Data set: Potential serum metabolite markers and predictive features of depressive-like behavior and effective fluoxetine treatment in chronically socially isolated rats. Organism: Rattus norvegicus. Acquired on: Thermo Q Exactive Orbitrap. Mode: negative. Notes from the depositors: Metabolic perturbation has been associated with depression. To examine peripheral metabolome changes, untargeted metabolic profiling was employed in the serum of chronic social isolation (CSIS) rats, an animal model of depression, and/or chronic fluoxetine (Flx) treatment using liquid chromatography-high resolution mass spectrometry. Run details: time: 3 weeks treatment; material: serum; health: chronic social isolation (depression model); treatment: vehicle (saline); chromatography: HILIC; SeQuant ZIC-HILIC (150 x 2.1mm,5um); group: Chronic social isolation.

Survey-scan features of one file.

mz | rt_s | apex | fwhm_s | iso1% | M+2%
307.1146 | 752 | 6.0e4 | 30 | 17 | -
373.1878 | 752 | 3.1e4 | 13 | - | -
360.9742 | 752 | 2.4e4 | 20 | - | -
148.9809 | 752 | 1.5e4 | 20 | - | -
138.8613 | 752 | 1.4e4 | 17 | - | -
123.0101 | 752 | 1.3e4 | 112 | - | -
299.9187 | 752 | 1.2e4 | 20 | - | -
180.9004 | 752 | 9.5e3 | 13 | - | -
61.9882 | 756 | 3.2e5 | 23 | - | -
146.9670 | 756 | 1.5e5 | 23 | - | -
235.9263 | 756 | 1.4e5 | 17 | - | -
247.0435 | 756 | 4.3e4 | 33 | - | -
172.9586 | 756 | 4.0e4 | 109 | - | -
400.1117 | 756 | 3.8e4 | 17 | - | -
281.1073 | 756 | 2.5e4 | 20 | - | -
207.9317 | 756 | 1.5e4 | 13 | - | -
858.4577 | 756 | 1.3e4 | 17 | - | -
277.0537 | 756 | 1.2e4 | 20 | - | -
115.9221 | 756 | 1.2e4 | 56 | - | -
89.0390 | 756 | 1.1e4 | 23 | - | -
261.0590 | 756 | 8.1e3 | 56 | - | -
201.8224 | 756 | 7.3e3 | 53 | - | -
233.9304 | 756 | 7.1e3 | 30 | - | -
185.0574 | 759 | 4.8e5 | 13 | 7 | -
128.0366 | 759 | 3.4e5 | 17 | - | -
225.0498 | 759 | 2.5e5 | 13 | - | -
141.0681 | 759 | 8.8e4 | 10 | - | -
300.1926 | 759 | 4.8e4 | 36 | - | -
251.0772 | 759 | 3.7e4 | 73 | - | -
240.9110 | 759 | 1.5e4 | 30 | - | -
131.0726 | 762 | 1.6e5 | 310 | - | -
117.0570 | 762 | 1.4e5 | 147 | - | -
221.0126 | 762 | 1.4e5 | 20 | - | -
89.0479 | 762 | 7.9e4 | 17 | - | -
89.0187 | 762 | 6.2e4 | 13 | - | -
129.0206 | 762 | 6.1e4 | 30 | - | -
175.0732 | 762 | 5.0e4 | 13 | - | -
72.9932 | 762 | 4.1e4 | 204 | - | -
243.9679 | 762 | 4.1e4 | 20 | - | -
102.0289 | 762 | 3.2e4 | 119 | - | -
361.0229 | 762 | 3.2e4 | 13 | - | -
378.0506 | 762 | 2.5e4 | 17 | - | -
166.0155 | 762 | 2.3e4 | 43 | - | -
171.9478 | 762 | 2.0e4 | 27 | - | -
191.0568 | 762 | 2.0e4 | 76 | - | -
127.0046 | 762 | 1.6e4 | 86 | - | -
161.0230 | 762 | 1.5e4 | 46 | - | -
159.1036 | 762 | 1.4e4 | 53 | - | -
163.0160 | 762 | 1.1e4 | 69 | - | -
153.0315 | 762 | 9.7e3 | 43 | - | -
156.0061 | 762 | 9.2e3 | 53 | - | -
175.0255 | 762 | 9.0e3 | 36 | - | -
149.0465 | 766 | 4.0e5 | 17 | - | -
237.0842 | 766 | 2.4e5 | 13 | - | -
175.0867 | 766 | 2.3e5 | 13 | - | -
157.0628 | 766 | 1.6e5 | 13 | - | -
132.0808 | 766 | 1.6e5 | 13 | - | -
210.0656 | 766 | 1.2e5 | 13 | - | -
147.0310 | 766 | 1.1e5 | 13 | - | -
73.9707 | 766 | 1.1e5 | 353 | - | -
105.0205 | 766 | 1.1e5 | 834 | - | -
133.0154 | 766 | 1.0e5 | 17 | - | -
220.0943 | 766 | 9.7e4 | 13 | - | -
439.1531 | 766 | 7.8e4 | 13 | - | -
187.0425 | 766 | 7.6e4 | 17 | - | -
310.0631 | 766 | 7.5e4 | 13 | - | -
259.0656 | 766 | 6.4e4 | 13 | - | -
286.1018 | 766 | 6.4e4 | 13 | - | -
114.0573 | 766 | 6.3e4 | 13 | - | -
320.0186 | 766 | 6.0e4 | 13 | - | -
232.0472 | 766 | 5.2e4 | 13 | - | -
632.2047 | 766 | 4.2e4 | 20 | - | -
187.9426 | 766 | 3.2e4 | 23 | - | -
152.0032 | 766 | 2.5e4 | 13 | - | -
229.9525 | 766 | 1.9e4 | 23 | - | -
181.0726 | 766 | 1.8e4 | 69 | - | -
156.0677 | 766 | 1.8e4 | 79 | - | -
267.0720 | 766 | 1.7e4 | 96 | - | -
144.0313 | 766 | 1.7e4 | 56 | - | -
186.0464 | 766 | 1.3e4 | 60 | - | -
99.9267 | 766 | 1.0e4 | 76 | - | -
224.0497 | 766 | 9.5e3 | 63 | - | -
139.0161 | 766 | 8.7e3 | 79 | - | -
215.0104 | 766 | 8.3e3 | 60 | - | -
274.8586 | 766 | 7.5e3 | 36 | - | -
286.0600 | 769 | 1.7e5 | 30 | 6 | 6
226.0837 | 769 | 1.9e4 | 13 | - | -
284.1249 | 769 | 1.8e4 | 23 | - | -
354.0893 | 769 | 1.0e4 | 17 | - | -
140.0113 | 769 | 1.0e4 | 112 | - | -
83.0144 | 769 | 8.9e3 | 50 | - | -
146.0371 | 769 | 7.8e3 | 60 | - | -
541.3337 | 772 | 6.9e3 | 46 | - | -
86.0002 | 776 | 2.2e5 | 56 | - | -
89.0339 | 776 | 4.8e4 | 17 | - | -
832.8752 | 776 | 3.2e4 | 20 | 74 | -
112.9829 | 776 | 2.1e4 | 63 | - | -
633.2069 | 776 | 1.4e4 | 16 | - | -
293.0487 | 776 | 1.0e4 | 56 | - | -
126.9063 | 776 | 9.9e3 | 53 | - | -
277.0538 | 776 | 9.8e3 | 20 | - | -
802.5604 | 776 | 9.7e3 | 102 | - | -
199.0232 | 776 | 7.9e3 | 23 | - | -
132.8690 | 779 | 4.1e5 | 17 | - | -
61.9883 | 779 | 3.7e5 | 30 | - | -
268.0858 | 779 | 1.1e5 | 13 | - | -
140.9873 | 779 | 5.2e4 | 389 | - | -
155.0473 | 779 | 3.2e4 | 33 | - | -
77.0154 | 779 | 1.3e4 | 33 | - | -
269.0255 | 779 | 1.1e4 | 30 | - | -
259.0932 | 779 | 1.1e4 | 43 | - | -
180.9244 | 779 | 1.0e4 | 50 | - | -
428.9614 | 779 | 9.8e3 | 23 | - | -
181.0614 | 779 | 7.1e3 | 36 | - | -
303.1308 | 782 | 2.5e5 | 13 | 11 | -
296.0862 | 782 | 2.2e5 | 13 | - | -
401.2151 | 782 | 1.9e5 | 13 | 18 | -
549.1669 | 782 | 6.7e4 | 16 | - | -
364.0738 | 782 | 6.6e4 | 10 | - | -
220.0079 | 782 | 5.4e4 | 56 | - | -
256.0941 | 782 | 4.7e4 | 13 | - | -
178.0729 | 782 | 4.2e4 | 13 | - | -
185.0130 | 782 | 2.6e4 | 76 | - | -
266.0880 | 782 | 2.3e4 | 20 | - | -
154.9485 | 782 | 2.0e4 | 76 | - | -
529.7544 | 782 | 1.9e4 | 23 | 59 | -
568.3615 | 782 | 1.7e4 | 99 | - | -
250.0183 | 782 | 1.2e4 | 79 | - | -
564.3302 | 782 | 1.0e4 | 132 | - | -
197.0558 | 782 | 1.0e4 | 43 | - | -
354.0469 | 782 | 9.5e3 | 26 | - | -
237.0618 | 782 | 7.9e3 | 16 | - | -
233.0781 | 785 | 4.8e5 | 13 | 8 | -
61.9882 | 785 | 4.5e5 | 13 | - | -
89.0472 | 785 | 9.5e4 | 43 | - | -
255.0600 | 785 | 5.8e4 | 10 | - | -
183.0054 | 785 | 2.4e4 | 79 | - | -
218.9637 | 785 | 2.3e4 | 99 | - | -
180.8794 | 785 | 1.9e4 | 66 | - | -
234.0235 | 785 | 1.6e4 | 46 | - | -
187.0087 | 785 | 1.5e4 | 50 | - | -
280.0285 | 785 | 1.2e4 | 79 | - | -
154.0633 | 785 | 9.2e3 | 63 | - | -
126.9372 | 789 | 2.4e5 | 23 | - | -
77.0154 | 789 | 1.1e4 | 23 | - | -
174.0027 | 792 | 4.1e5 | 33 | - | -
129.0572 | 792 | 3.6e5 | 20 | - | -
293.0812 | 792 | 9.1e4 | 13 | 13 | -
236.0778 | 792 | 2.3e4 | 13 | - | -
265.1040 | 792 | 1.1e4 | 13 | - | -
201.0522 | 792 | 8.6e3 | 23 | - | -
342.9572 | 792 | 7.2e3 | 33 | - | -
362.8752 | 795 | 3.1e4 | 53 | 33 | -
262.9895 | 795 | 3.1e4 | 79 | - | -
645.8024 | 795 | 2.6e4 | 10 | - | -
326.9032 | 795 | 2.0e4 | 30 | - | -
336.1414 | 795 | 1.4e4 | 13 | - | -
566.3470 | 795 | 7.9e3 | 30 | - | -
188.9215 | 795 | 7.9e3 | 46 | - | -
89.0161 | 799 | 5.9e4 | 27 | - | -
215.0334 | 799 | 4.5e4 | 63 | - | -
217.0300 | 799 | 1.6e4 | 53 | - | -
258.0749 | 799 | 1.0e4 | 20 | - | -
217.0833 | 799 | 1.0e4 | 66 | - | -
154.0521 | 799 | 6.9e3 | 89 | - | -
135.0311 | 802 | 4.5e5 | 56 | - | -
275.0318 | 802 | 3.0e5 | 13 | - | -
124.0086 | 802 | 8.7e4 | 13 | - | -
343.0193 | 802 | 7.5e4 | 13 | - | -
314.0187 | 802 | 3.8e4 | 17 | - | -
160.8430 | 802 | 3.2e4 | 46 | - | -
411.0064 | 802 | 2.4e4 | 13 | - | -
208.9352 | 802 | 1.4e4 | 30 | - | -
280.1035 | 802 | 7.5e3 | 20 | - | -
239.0346 | 805 | 5.4e4 | 13 | - | -
75.9666 | 805 | 7.2e3 | 40 | - | -
696.3272 | 809 | 1.1e5 | 13 | 85 | -
666.3214 | 809 | 1.1e5 | 17 | 58 | -
286.1772 | 809 | 5.8e4 | 20 | - | -
98.9078 | 809 | 2.2e4 | 79 | - | -
241.1308 | 809 | 2.1e4 | 13 | - | -
352.8538 | 809 | 1.9e4 | 17 | - | -
207.9316 | 809 | 1.8e4 | 20 | - | -
157.0517 | 809 | 1.4e4 | 43 | - | -
348.8591 | 809 | 1.2e4 | 33 | - | -
312.1299 | 809 | 1.2e4 | 30 | - | -
96.9611 | 809 | 1.1e4 | 86 | - | -
307.8560 | 809 | 1.1e4 | 20 | - | -
469.7802 | 809 | 1.1e4 | 46 | - | -
334.8799 | 809 | 1.0e4 | 43 | - | -
77.0153 | 809 | 9.5e3 | 36 | - | -
321.8722 | 809 | 8.5e3 | 27 | - | -
189.8590 | 809 | 7.8e3 | 33 | - | -
182.8973 | 809 | 7.6e3 | 37 | - | -
207.9190 | 809 | 7.3e3 | 50 | - | -
129.0570 | 812 | 4.2e5 | 30 | - | -
134.8663 | 812 | 3.5e5 | 70 | - | -
580.2788 | 812 | 3.2e5 | 20 | 55 | -
146.9671 | 812 | 3.1e5 | 60 | - | -
136.8643 | 812 | 1.6e5 | 70 | - | -
89.0027 | 812 | 8.4e4 | 73 | - | -
188.9871 | 812 | 5.1e4 | 13 | - | -
648.1988 | 812 | 4.1e4 | 20 | - | -
258.9157 | 812 | 3.8e4 | 66 | - | -
248.9606 | 812 | 3.6e4 | 66 | - | -
224.9998 | 812 | 3.5e4 | 26 | - | -
126.0209 | 812 | 2.7e4 | 73 | - | -
292.9866 | 812 | 2.7e4 | 26 | - | -
138.8613 | 812 | 2.4e4 | 33 | - | -
360.9742 | 812 | 2.0e4 | 26 | - | -
112.9911 | 812 | 1.8e4 | 63 | - | -
211.9141 | 812 | 1.7e4 | 26 | - | -
148.9811 | 812 | 1.7e4 | 56 | - | -
92.9286 | 812 | 1.7e4 | 60 | - | -
233.1549 | 812 | 1.5e4 | 129 | - | -
96.9703 | 812 | 1.5e4 | 99 | - | -
219.0626 | 812 | 1.1e4 | 27 | - | -
109.0307 | 812 | 1.1e4 | 20 | - | -
94.9815 | 812 | 1.0e4 | 37 | - | -
299.9189 | 812 | 1.0e4 | 56 | - | -
127.0043 | 812 | 9.9e3 | 56 | - | -
164.8918 | 812 | 8.7e3 | 56 | - | -
173.9988 | 812 | 8.5e3 | 33 | - | -
232.9251 | 812 | 7.9e3 | 37 | - | -
83.0255 | 815 | 7.3e4 | 109 | - | -
641.7937 | 815 | 5.9e4 | 13 | 43 | -
89.0339 | 815 | 5.8e4 | 30 | - | -
89.0148 | 815 | 4.0e4 | 63 | - | -
242.0520 | 815 | 3.8e4 | 60 | - | -
129.0205 | 815 | 3.5e4 | 17 | - | -
162.8949 | 815 | 1.9e4 | 86 | - | -
652.7841 | 815 | 1.8e4 | 17 | - | -
324.9238 | 815 | 1.7e4 | 30 | - | -
121.9454 | 815 | 1.5e4 | 43 | - | -
171.9874 | 815 | 9.0e3 | 17 | - | -
171.0672 | 815 | 8.8e3 | 83 | - | -
588.3306 | 815 | 8.7e3 | 53 | - | -
142.9828 | 815 | 8.4e3 | 93 | - | -
307.1144 | 819 | 3.1e4 | 13 | - | -
110.9866 | 819 | 2.2e4 | 30 | - | -
145.9428 | 819 | 1.8e4 | 244 | - | -
272.1617 | 819 | 1.3e4 | 13 | - | -
213.9111 | 819 | 9.1e3 | 56 | - | -
156.0062 | 819 | 7.7e3 | 43 | - | -
134.0372 | 819 | 7.4e3 | 27 | - | -
392.9115 | 819 | 7.3e3 | 13 | - | -
775.3620 | 822 | 1.7e5 | 17 | 85 | -
337.0128 | 822 | 1.3e4 | 20 | - | -
197.9637 | 822 | 1.0e4 | 56 | - | -
126.9372 | 825 | 2.7e5 | 33 | 3 | -
129.9769 | 825 | 8.6e4 | 66 | - | -
258.0386 | 825 | 5.7e4 | 13 | - | -
89.0478 | 825 | 3.9e4 | 33 | - | -
119.9483 | 825 | 3.6e4 | 60 | - | -
178.9212 | 825 | 3.2e4 | 46 | - | -
128.8793 | 825 | 1.2e4 | 43 | - | -
233.9305 | 825 | 9.1e3 | 30 | - | -
333.0592 | 832 | 3.0e5 | 13 | - | -
89.0473 | 832 | 9.2e4 | 46 | - | -
89.0341 | 832 | 7.0e4 | 30 | - | -
89.0153 | 832 | 5.5e4 | 46 | - | -
247.0435 | 832 | 3.0e4 | 36 | - | -
94.0054 | 832 | 1.3e4 | 33 | - | -
261.0592 | 832 | 1.3e4 | 43 | - | -
119.0264 | 832 | 9.4e3 | 109 | - | -
75.0090 | 835 | 4.1e5 | 56 | - | -
370.0883 | 835 | 3.5e5 | 20 | 10 | -
117.0571 | 835 | 1.5e5 | 581 | - | -
302.0870 | 835 | 7.3e4 | 13 | - | -
319.0911 | 835 | 6.7e4 | 20 | - | -
448.0312 | 835 | 4.5e4 | 20 | - | -
129.0205 | 835 | 4.0e4 | 13 | - | -
438.0755 | 835 | 3.8e4 | 26 | - | -
402.0256 | 835 | 3.7e4 | 16 | - | -
294.0690 | 835 | 2.7e4 | 16 | - | -
171.0073 | 835 | 2.7e4 | 20 | - | -
204.0486 | 835 | 1.9e4 | 23 | - | -
671.2174 | 835 | 1.5e4 | 16 | - | -
78.9578 | 835 | 1.5e4 | 26 | - | -
132.0759 | 835 | 1.3e4 | 53 | - | -
470.0127 | 835 | 1.3e4 | 20 | - | -
386.0626 | 835 | 1.2e4 | 16 | - | -
360.0594 | 835 | 1.1e4 | 20 | - | -
153.0316 | 835 | 1.1e4 | 69 | - | -
162.0207 | 835 | 1.0e4 | 116 | - | -
141.0570 | 835 | 8.8e3 | 83 | - | -
112.0054 | 835 | 8.3e3 | 73 | - | -
129.0570 | 838 | 4.0e5 | 40 | - | -
346.1272 | 838 | 2.6e5 | 16 | 14 | -
155.8752 | 838 | 1.9e5 | 66 | - | -
157.8731 | 838 | 9.6e4 | 66 | - | -
292.0723 | 838 | 9.6e4 | 20 | - | -
627.1915 | 838 | 9.3e4 | 13 | 18 | -
168.0440 | 838 | 8.6e4 | 13 | - | -
816.3074 | 838 | 6.5e4 | 13 | - | -
75.5269 | 838 | 5.1e4 | 13 | - | -
152.9969 | 838 | 5.1e4 | 16 | - | -
78.9583 | 838 | 5.1e4 | 13 | - | -
163.9092 | 838 | 4.4e4 | 20 | - | -
186.9236 | 838 | 3.7e4 | 16 | - | -
159.8704 | 838 | 3.5e4 | 33 | - | -
243.0274 | 838 | 2.7e4 | 13 | - | -
124.0085 | 838 | 2.7e4 | 53 | - | -
188.9215 | 838 | 2.7e4 | 13 | - | -
151.0411 | 838 | 2.6e4 | 396 | - | -
165.9068 | 838 | 2.1e4 | 20 | - | -
425.9636 | 838 | 2.0e4 | 13 | - | -
60.5210 | 838 | 1.8e4 | 13 | - | -
243.0768 | 838 | 1.7e4 | 13 | - | -
199.0231 | 838 | 1.4e4 | 30 | - | -
180.9245 | 838 | 1.3e4 | 36 | - | -
163.0621 | 838 | 1.2e4 | 33 | - | -
95.0257 | 838 | 9.8e3 | 86 | - | -
116.0446 | 838 | 8.1e3 | 36 | - | -
160.0448 | 838 | 7.7e3 | 30 | - | -
172.0624 | 838 | 7.7e3 | 43 | - | -
77.0157 | 842 | 1.2e4 | 43 | - | -
157.0879 | 842 | 9.6e3 | 63 | - | -
187.1346 | 842 | 7.9e3 | 30 | - | -
125.0369 | 842 | 7.2e3 | 56 | - | -
71.0139 | 845 | 1.3e5 | 30 | - | -
202.0421 | 845 | 3.9e4 | 30 | - | -
414.1146 | 845 | 2.3e4 | 26 | - | -
232.9756 | 845 | 1.3e4 | 159 | - | -
146.9624 | 845 | 1.0e4 | 40 | - | -
277.0538 | 845 | 1.0e4 | 36 | - | -
207.9318 | 845 | 9.2e3 | 63 | - | -
215.0540 | 845 | 8.3e3 | 33 | - | -
187.0231 | 845 | 8.0e3 | 20 | - | -
139.0525 | 845 | 7.0e3 | 69 | - | -
195.9927 | 848 | 2.1e4 | 26 | - | -
482.1018 | 848 | 1.5e4 | 23 | - | -
661.3060 | 848 | 1.5e4 | 13 | 92 | -
506.0624 | 848 | 1.2e4 | 26 | - | -
121.0723 | 848 | 9.7e3 | 66 | - | -
152.0033 | 848 | 7.6e3 | 50 | - | -
89.0478 | 852 | 8.0e4 | 17 | - | -
238.9498 | 852 | 1.4e4 | 23 | - | -
240.9111 | 852 | 1.3e4 | 142 | - | -
187.0088 | 852 | 1.1e4 | 40 | - | -
240.9469 | 852 | 9.0e3 | 69 | - | -
75.0089 | 855 | 4.0e5 | 23 | - | -
126.9372 | 855 | 3.0e5 | 40 | - | -
86.0002 | 855 | 2.0e5 | 66 | - | -
237.0554 | 855 | 8.6e4 | 10 | - | -
129.9769 | 855 | 6.9e4 | 106 | - | -
221.0127 | 855 | 4.1e4 | 43 | - | -
711.8293 | 855 | 2.8e4 | 17 | 89 | -
324.9239 | 855 | 1.5e4 | 73 | - | -
112.9828 | 855 | 1.4e4 | 53 | - | -
294.1791 | 855 | 1.2e4 | 46 | - | -
94.0054 | 855 | 1.2e4 | 109 | - | -
80.9172 | 855 | 1.1e4 | 109 | - | -
136.9110 | 855 | 1.0e4 | 172 | - | -
250.0182 | 855 | 9.5e3 | 20 | - | -
178.8161 | 855 | 7.8e3 | 36 | - | -
299.9188 | 855 | 7.6e3 | 60 | - | -
220.0079 | 858 | 1.7e4 | 40 | - | -
89.0085 | 858 | 1.4e4 | 129 | - | -
269.0253 | 858 | 9.6e3 | 96 | - | -
342.9570 | 858 | 7.6e3 | 33 | - | -
75.9666 | 858 | 7.2e3 | 99 | - | -
89.0345 | 862 | 5.2e4 | 17 | - | -
227.1154 | 865 | 2.4e5 | 17 | 10 | -
172.9587 | 865 | 2.6e4 | 46 | - | -
262.9895 | 865 | 2.0e4 | 27 | - | -
197.9638 | 865 | 1.6e4 | 99 | - | -
148.9712 | 865 | 7.7e3 | 53 | - | -
294.1129 | 868 | 7.0e4 | 13 | - | -
242.0521 | 868 | 4.0e4 | 109 | - | -
326.9034 | 868 | 1.5e4 | 40 | - | -
316.1514 | 868 | 1.2e4 | 13 | - | -
152.0364 | 868 | 9.6e3 | 106 | - | -
337.0131 | 868 | 9.0e3 | 63 | - | -
88.9958 | 868 | 7.5e3 | 20 | - | -
154.9973 | 868 | 7.0e3 | 20 | - | -
71.0139 | 872 | 1.4e5 | 27 | - | -
215.0334 | 872 | 5.1e4 | 102 | - | -
149.0254 | 872 | 1.8e4 | 46 | - | -
292.9866 | 872 | 1.7e4 | 66 | - | -
360.9741 | 872 | 1.2e4 | 50 | - | -
124.0164 | 872 | 1.1e4 | 93 | - | -
256.9367 | 872 | 1.1e4 | 53 | - | -
135.0286 | 872 | 7.8e3 | 40 | - | -
172.9865 | 872 | 7.3e3 | 50 | - | -
300.9626 | 872 | 7.0e3 | 26 | - | -
136.0163 | 875 | 8.6e3 | 23 | - | -
394.8904 | 875 | 8.0e3 | 69 | - | -
132.8691 | 878 | 4.5e5 | 23 | - | -
101.0254 | 878 | 3.9e5 | 13 | - | -
75.0090 | 881 | 3.8e5 | 26 | - | -
71.0139 | 881 | 1.5e5 | 30 | - | -
224.0781 | 881 | 1.2e5 | 13 | - | -
268.1037 | 881 | 7.7e4 | 13 | - | -
214.0494 | 881 | 6.5e4 | 13 | - | -
89.0352 | 881 | 3.2e4 | 23 | - | -
241.0682 | 881 | 1.4e4 | 10 | - | -
127.0046 | 881 | 1.0e4 | 17 | - | -
119.0264 | 881 | 9.5e3 | 96 | - | -
112.0055 | 881 | 7.5e3 | 23 | - | -
